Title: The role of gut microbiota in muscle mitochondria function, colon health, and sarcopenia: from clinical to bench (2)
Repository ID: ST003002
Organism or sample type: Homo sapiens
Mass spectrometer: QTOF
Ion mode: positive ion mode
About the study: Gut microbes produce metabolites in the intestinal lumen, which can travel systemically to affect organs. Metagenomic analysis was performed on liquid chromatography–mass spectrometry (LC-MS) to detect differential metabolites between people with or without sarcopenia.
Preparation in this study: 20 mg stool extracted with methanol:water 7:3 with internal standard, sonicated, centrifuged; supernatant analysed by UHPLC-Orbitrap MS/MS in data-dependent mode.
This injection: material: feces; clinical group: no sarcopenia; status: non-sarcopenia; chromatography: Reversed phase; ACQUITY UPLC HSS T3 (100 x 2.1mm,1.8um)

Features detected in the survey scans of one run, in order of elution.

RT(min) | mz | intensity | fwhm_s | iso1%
3.77 | 367.210 | 3.3e2 | 6 | -
3.78 | 311.147 | 9.1e2 | 3 | -
3.78 | 251.175 | 6.3e2 | 3 | -
3.78 | 335.147 | 5.5e2 | 5 | -
3.78 | 325.162 | 3.3e2 | 4 | -
3.78 | 149.060 | 3.1e2 | 2 | -
3.78 | 297.130 | 3.1e2 | 11 | -
3.78 | 381.188 | 3.1e2 | 9 | -
3.79 | 226.144 | 7.1e2 | 4 | -
3.79 | 395.338 | 6.9e2 | 3 | -
3.79 | 692.403 | 6.2e2 | 2 | -
3.79 | 481.315 | 5.0e2 | 2 | -
3.79 | 194.116 | 4.9e2 | 12 | -
3.79 | 313.164 | 4.1e2 | 2 | -
3.79 | 266.138 | 3.8e2 | 2 | -
3.79 | 67.055 | 3.6e2 | 5 | -
3.81 | 249.110 | 5.3e2 | 5 | -
3.81 | 288.180 | 4.7e2 | 3 | -
3.82 | 693.385 | 4.0e2 | 2 | -
3.82 | 339.179 | 3.3e2 | 16 | -
3.83 | 657.364 | 7.2e2 | 2 | -
3.84 | 172.133 | 4.1e2 | 12 | -
3.84 | 223.133 | 1.0e3 | 38 | -
3.84 | 255.121 | 2.7e2 | 7 | -
3.85 | 183.138 | 4.9e2 | 32 | -
3.85 | 104.993 | 4.4e2 | 50 | -
3.85 | 199.095 | 2.7e2 | 7 | -
3.86 | 350.232 | 3.8e2 | 4 | -
3.87 | 221.116 | 8.3e2 | 36 | -
3.87 | 272.197 | 8.2e2 | 3 | -
3.87 | 385.219 | 5.8e2 | 6 | -
3.87 | 307.153 | 4.0e2 | 6 | -
3.87 | 363.145 | 4.0e2 | 2 | -
3.88 | 241.144 | 9.4e2 | 33 | -
3.88 | 232.028 | 6.9e2 | 2 | -
3.88 | 736.430 | 5.8e2 | 2 | -
3.89 | 291.124 | 1.0e3 | 3 | -
3.89 | 273.063 | 4.9e2 | 2 | -
3.90 | 347.077 | 6.4e2 | 6 | -
3.90 | 155.107 | 5.3e2 | 24 | -
3.91 | 207.138 | 2.8e2 | 4 | -
3.91 | 149.096 | 2.7e2 | 3 | -
3.92 | 701.391 | 5.0e2 | 2 | -
3.92 | 137.097 | 3.7e2 | 5 | -
3.92 | 100.076 | 3.1e2 | 3 | -
3.93 | 199.133 | 6.1e2 | 13 | -
3.93 | 179.107 | 5.8e2 | 49 | -
3.94 | 373.119 | 1.1e3 | 3 | -
3.94 | 279.120 | 7.6e2 | 34 | -
3.94 | 223.094 | 6.5e2 | 10 | -
3.94 | 371.080 | 5.8e2 | 2 | -
3.94 | 361.172 | 5.7e2 | 2 | -
3.94 | 265.142 | 5.7e2 | 38 | -
3.94 | 363.178 | 3.7e2 | 3 | -
3.94 | 367.210 | 3.3e2 | 7 | -
3.94 | 423.197 | 3.1e2 | 4 | -
3.94 | 293.137 | 9.8e2 | 6 | -
3.94 | 295.152 | 9.2e2 | 24 | -
3.94 | 333.131 | 8.7e2 | 5 | -
3.94 | 258.170 | 7.3e2 | 10 | -
3.94 | 263.126 | 7.2e2 | 9 | -
3.94 | 337.162 | 7.2e2 | 9 | -
3.94 | 246.044 | 7.0e2 | 4 | -
3.94 | 211.034 | 6.5e2 | 4 | -
3.94 | 283.153 | 5.4e2 | 46 | -
3.94 | 323.146 | 5.2e2 | 8 | -
3.94 | 196.097 | 4.6e2 | 2 | -
3.94 | 321.169 | 4.6e2 | 13 | -
3.94 | 137.060 | 4.5e2 | 11 | -
3.94 | 297.131 | 4.3e2 | 12 | -
3.94 | 91.055 | 4.0e2 | 45 | -
3.94 | 381.188 | 4.0e2 | 27 | -
3.94 | 299.146 | 3.4e2 | 5 | -
3.94 | 285.131 | 3.3e2 | 2 | -
3.94 | 253.105 | 3.2e2 | 14 | -
3.94 | 295.115 | 3.2e2 | 3 | -
3.94 | 255.121 | 3.1e2 | 3 | -
3.94 | 230.066 | 3.0e2 | 2 | -
3.95 | 265.038 | 8.7e2 | 5 | -
3.95 | 326.160 | 8.2e2 | 6 | -
3.95 | 99.044 | 8.0e2 | 41 | -
3.95 | 309.132 | 5.6e2 | 10 | -
3.95 | 363.131 | 4.5e2 | 5 | -
3.95 | 123.044 | 4.4e2 | 2 | -
3.95 | 71.049 | 4.4e2 | 30 | -
3.95 | 404.171 | 3.2e2 | 3 | -
3.95 | 365.194 | 3.1e2 | 13 | -
3.96 | 197.118 | 1.0e3 | 17 | -
3.96 | 126.092 | 5.5e2 | 4 | -
3.96 | 177.164 | 5.3e2 | 2 | -
3.96 | 355.178 | 3.4e2 | 3 | -
3.96 | 407.203 | 3.4e2 | 5 | -
3.96 | 86.097 | 3.1e2 | 4 | -
3.97 | 603.167 | 1.0e3 | 3 | -
3.97 | 81.070 | 8.9e2 | 39 | -
3.97 | 213.185 | 7.8e2 | 2 | -
3.97 | 528.297 | 6.3e2 | 2 | -
3.97 | 123.081 | 4.5e2 | 38 | -
3.97 | 619.140 | 4.0e2 | 2 | -
3.97 | 419.134 | 3.9e2 | 3 | -
3.97 | 319.154 | 2.8e2 | 4 | -
3.97 | 169.122 | 2.5e2 | 3 | -
3.98 | 255.159 | 5.4e2 | 33 | -
3.98 | 241.105 | 4.6e2 | 12 | -
3.98 | 85.065 | 4.5e2 | 41 | -
3.98 | 121.101 | 4.0e2 | 13 | -
3.98 | 273.075 | 3.8e2 | 2 | -
3.98 | 113.097 | 3.3e2 | 7 | -
3.98 | 417.215 | 2.8e2 | 2 | -
3.99 | 141.091 | 4.1e2 | 13 | -
3.99 | 163.133 | 3.8e2 | 29 | -
3.99 | 67.055 | 2.7e2 | 9 | -
3.99 | 740.462 | 1.1e3 | 2 | -
3.99 | 745.417 | 3.6e2 | 2 | -
3.99 | 107.049 | 3.2e2 | 8 | -
4.00 | 323.185 | 4.0e2 | 47 | -
4.00 | 379.249 | 3.0e2 | 2 | -
4.01 | 202.050 | 5.6e2 | 3 | -
4.01 | 511.193 | 3.7e2 | 2 | -
4.02 | 270.170 | 6.3e2 | 2 | -
4.02 | 99.980 | 3.4e2 | 5 | -
4.03 | 310.162 | 9.1e2 | 3 | -
4.03 | 297.168 | 6.4e2 | 19 | -
4.03 | 158.118 | 5.5e2 | 3 | -
4.03 | 355.183 | 4.0e2 | 3 | -
4.03 | 280.153 | 3.2e2 | 3 | -
4.03 | 130.160 | 2.4e2 | 7 | -
4.04 | 288.180 | 9.6e2 | 3 | -
4.04 | 257.175 | 3.0e2 | 5 | -
4.04 | 383.204 | 4.0e2 | 28 | -
4.05 | 380.170 | 1.0e3 | 2 | -
4.05 | 273.168 | 6.8e2 | 6 | -
4.05 | 235.096 | 4.7e2 | 2 | -
4.05 | 385.125 | 4.1e2 | 2 | -
4.05 | 72.938 | 3.4e2 | 10 | -
4.06 | 343.118 | 8.3e2 | 3 | -
4.06 | 399.084 | 6.7e2 | 3 | -
4.06 | 321.173 | 3.4e2 | 4 | -
4.06 | 277.142 | 3.3e2 | 5 | -
4.07 | 784.488 | 6.6e2 | 2 | -
4.07 | 221.081 | 6.5e2 | 3 | -
4.07 | 222.077 | 5.3e2 | 3 | -
4.07 | 198.022 | 3.6e2 | 2 | -
4.07 | 295.189 | 3.4e2 | 6 | -
4.08 | 285.054 | 5.6e2 | 2 | -
4.08 | 449.102 | 4.8e2 | 2 | -
4.08 | 307.163 | 4.7e2 | 2 | -
4.08 | 160.075 | 4.1e2 | 2 | -
4.09 | 137.060 | 2.7e2 | 4 | -
4.09 | 169.122 | 8.3e2 | 3 | -
4.09 | 342.133 | 4.5e2 | 3 | -
4.09 | 321.169 | 4.1e2 | 8 | -
4.09 | 250.046 | 3.4e2 | 2 | -
4.09 | 157.975 | 2.9e2 | 8 | -
4.10 | 99.980 | 2.7e2 | 3 | -
4.11 | 109.101 | 6.0e2 | 4 | -
4.11 | 369.202 | 3.0e2 | 2 | -
4.12 | 279.158 | 5.7e2 | 55 | -
4.12 | 247.097 | 4.7e2 | 2 | -
4.12 | 193.122 | 4.5e2 | 16 | -
4.13 | 528.298 | 5.3e2 | 6 | -
4.14 | 432.248 | 4.1e2 | 4 | -
4.15 | 325.076 | 1.0e3 | 4 | -
4.15 | 345.096 | 4.1e2 | 2 | -
4.16 | 465.138 | 1.1e3 | 3 | -
4.16 | 431.133 | 5.6e2 | 3 | -
4.17 | 630.170 | 4.6e2 | 2 | -
4.18 | 609.328 | 1.1e3 | 4 | 36
4.18 | 383.211 | 6.1e2 | 5 | -
4.19 | 407.203 | 4.3e2 | 23 | -
4.19 | 481.206 | 4.0e2 | 2 | -
4.19 | 123.081 | 3.8e2 | 8 | -
4.19 | 163.113 | 2.8e2 | 3 | -
4.20 | 82.998 | 5.1e2 | 14 | -
4.20 | 140.107 | 4.9e2 | 2 | -
4.20 | 279.120 | 4.3e2 | 12 | -
4.20 | 197.153 | 3.9e2 | 8 | -
4.20 | 445.288 | 3.5e2 | 2 | -
4.20 | 111.044 | 2.8e2 | 3 | -
4.20 | 97.065 | 2.6e2 | 3 | -
4.21 | 237.148 | 7.6e2 | 18 | -
4.21 | 281.175 | 5.3e2 | 43 | -
4.21 | 87.044 | 4.6e2 | 31 | -
4.21 | 213.149 | 3.6e2 | 4 | -
4.21 | 79.055 | 3.6e2 | 8 | -
4.21 | 193.122 | 3.6e2 | 6 | -
4.21 | 219.138 | 3.1e2 | 8 | -
4.21 | 263.126 | 3.0e2 | 11 | -
4.21 | 77.038 | 2.3e2 | 5 | -
4.22 | 235.179 | 5.2e2 | 9 | -
4.22 | 187.065 | 4.2e2 | 41 | -
4.22 | 72.938 | 3.2e2 | 13 | -
4.22 | 155.107 | 3.1e2 | 3 | -
4.22 | 297.131 | 3.0e2 | 6 | -
4.22 | 269.138 | 2.6e2 | 3 | -
4.23 | 113.060 | 7.2e2 | 52 | -
4.23 | 104.993 | 3.0e2 | 8 | -
4.23 | 71.049 | 2.8e2 | 4 | -
4.23 | 205.122 | 2.7e2 | 5 | -
4.24 | 628.382 | 4.4e2 | 2 | -
